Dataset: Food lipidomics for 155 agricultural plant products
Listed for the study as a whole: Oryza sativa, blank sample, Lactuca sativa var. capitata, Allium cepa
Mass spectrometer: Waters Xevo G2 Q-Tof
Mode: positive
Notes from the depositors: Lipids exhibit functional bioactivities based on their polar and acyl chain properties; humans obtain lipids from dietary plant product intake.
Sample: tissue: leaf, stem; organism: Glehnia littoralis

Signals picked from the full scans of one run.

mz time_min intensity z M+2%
190.9572 10.08 8.2e2 - -
924.8594 10.08 4.3e2 - -
114.0918 10.08 3.9e2 - -
111.0955 10.09 5.8e2 - -
980.8913 10.09 4.3e2 - -
1059.0312 10.09 2.9e2 - -
1231.9945 10.10 5.4e2 - -
759.5722 10.10 3.8e2 - -
1102.0048 10.10 3.4e2 - -
149.9311 10.11 9.3e2 - -
1058.9880 10.11 9.0e2 1 -
125.1072 10.11 6.9e2 - -
1035.9277 10.11 4.8e2 - -
1233.1028 10.11 3.9e2 - -
151.1220 10.11 3.4e2 - -
1025.9203 10.12 2.1e3 - -
1100.9833 10.12 6.2e2 - -
183.1502 10.12 4.4e2 - -
714.5067 10.12 3.6e2 - -
1034.9405 10.12 3.3e2 - -
987.9242 10.13 1.3e3 - -
1059.0118 10.13 9.2e2 - -
1054.9216 10.13 3.4e2 1 -
989.8567 10.14 9.2e2 1 -
1018.9488 10.14 8.9e2 - -
1017.9579 10.14 5.6e2 - -
952.8876 10.14 4.2e2 - -
1019.9399 10.15 6.3e2 - -
1195.0297 10.15 5.4e2 - -
1101.9818 10.15 4.6e2 - -
1000.9279 10.15 4.3e2 - -
894.5391 10.15 3.8e2 - -
988.9101 10.16 1.1e3 - -
279.1580 10.16 8.5e2 - -
949.9085 10.16 3.0e2 - -
167.0367 10.16 3.0e2 - -
782.5729 10.16 2.9e2 - -
978.9093 10.16 1.8e3 1 -
1233.0413 10.16 9.8e2 1 31
927.8774 10.16 9.1e2 - -
